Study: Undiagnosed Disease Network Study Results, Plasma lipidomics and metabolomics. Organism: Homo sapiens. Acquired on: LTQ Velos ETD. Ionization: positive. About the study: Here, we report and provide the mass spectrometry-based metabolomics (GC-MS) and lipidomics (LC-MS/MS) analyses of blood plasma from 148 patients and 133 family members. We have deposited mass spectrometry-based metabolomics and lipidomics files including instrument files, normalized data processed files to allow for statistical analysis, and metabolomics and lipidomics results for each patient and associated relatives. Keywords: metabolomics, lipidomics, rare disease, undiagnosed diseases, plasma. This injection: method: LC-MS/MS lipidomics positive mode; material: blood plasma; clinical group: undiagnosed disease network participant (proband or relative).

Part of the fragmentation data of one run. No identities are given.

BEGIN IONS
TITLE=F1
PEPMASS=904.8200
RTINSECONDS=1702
575.5698 33
576.5715 41
577.6009 54
578.5856 75
579.5805 68
601.5951 160
602.6372 522
603.6251 842
604.6391 978
605.6116 999
606.6058 361
607.6161 378
629.6597 31
630.6321 101
631.6364 171
869.9196 110
887.0162 93
887.9279 884
END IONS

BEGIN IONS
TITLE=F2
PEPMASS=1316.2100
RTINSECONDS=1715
857.2979 145
995.4672 162
1102.5925 219
1172.9674 241
1184.8938 298
1198.2231 164
1230.7593 189
1267.8073 186
1298.2540 999
1301.3995 303
END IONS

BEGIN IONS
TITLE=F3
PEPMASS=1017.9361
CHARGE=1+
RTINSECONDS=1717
369.3327 999
493.4622 91
565.4719 76
647.6242 280
649.6126 593
729.6526 49
737.7759 43
END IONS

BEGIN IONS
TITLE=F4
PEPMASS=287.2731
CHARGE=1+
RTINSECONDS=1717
95.1226 71
105.1417 14
109.1102 55
121.0691 109
133.1697 44
135.1136 206
147.1271 120
149.1395 96
161.1347 197
163.2107 56
165.1658 55
175.1410 389
177.1515 106
189.1781 189
191.1825 144
203.1775 242
205.2013 121
217.1557 180
231.1780 258
245.2881 33
259.2608 60
269.2288 14
287.2700 999
END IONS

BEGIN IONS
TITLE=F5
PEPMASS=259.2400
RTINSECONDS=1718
81.1108 71
95.1162 225
105.0646 96
107.0307 100
109.1067 153
119.0629 170
121.1356 105
123.1247 99
133.0399 452
135.0662 176
137.1728 67
147.0757 782
149.1180 303
161.1061 281
163.1683 285
165.1900 100
175.2255 380
177.1861 249
189.1283 506
203.1877 999
217.1812 175
231.2009 223
END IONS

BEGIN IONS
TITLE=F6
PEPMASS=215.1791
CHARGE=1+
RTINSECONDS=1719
95.1160 115
105.1224 224
107.1152 258
119.0383 424
121.0946 433
131.1626 182
133.1766 712
135.1211 339
145.1558 435
147.1571 172
159.1111 999
173.1728 538
187.1380 794
END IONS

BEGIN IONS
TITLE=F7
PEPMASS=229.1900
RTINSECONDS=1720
95.1189 166
107.1302 137
109.1460 136
119.0642 474
121.0803 368
123.1620 53
131.1624 44
133.0302 832
135.1190 406
145.1524 206
147.1203 999
149.1944 182
159.1565 654
161.1907 72
173.1763 953
187.1984 499
201.2443 556
211.1379 31
END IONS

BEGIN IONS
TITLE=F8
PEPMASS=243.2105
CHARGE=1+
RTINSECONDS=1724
81.0625 85
105.0561 31
107.1071 125
119.1546 52
121.1308 296
123.1045 43
133.1727 258
135.0909 591
145.1562 50
147.1063 685
149.1366 221
161.1590 999
173.1190 230
175.1895 37
187.1225 490
201.2087 228
215.2222 242
END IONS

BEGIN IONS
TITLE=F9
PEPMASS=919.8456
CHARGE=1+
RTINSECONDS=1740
550.5105 57
577.5712 51
578.4861 66
591.6182 232
592.6815 351
603.5895 198
604.6154 318
605.5551 60
606.6646 109
617.5751 48
618.5836 143
619.5822 463
620.6198 999
622.7044 56
631.6435 189
632.6329 321
645.6130 98
646.6238 230
648.5927 56
663.8186 56
789.5855 46
831.5598 43
834.6086 78
835.4227 64
859.6564 146
861.7311 46
901.7955 213
902.9099 406
END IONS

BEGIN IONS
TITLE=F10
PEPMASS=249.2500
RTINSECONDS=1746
118.1304 306
132.0924 999
231.1522 101
END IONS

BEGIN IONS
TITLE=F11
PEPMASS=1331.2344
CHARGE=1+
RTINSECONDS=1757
431.1864 74
432.3208 65
523.2453 61
543.7439 63
644.2839 59
673.6721 999
674.6343 118
680.7050 592
706.5198 69
786.2935 68
789.4711 113
874.8669 62
884.9193 72
937.7901 115
956.9478 57
991.9462 75
1010.0173 54
1144.7831 55
1227.7743 99
1231.7460 107
1259.1379 102
1269.2761 147
1271.2731 86
1294.0293 82
1295.6274 203
1298.8595 76
1313.5553 337
1314.6173 154
END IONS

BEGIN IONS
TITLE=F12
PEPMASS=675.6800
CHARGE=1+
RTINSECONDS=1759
305.2469 738
306.2591 999
307.2853 423
369.3513 156
370.3397 37
657.6026 46
658.7683 31
END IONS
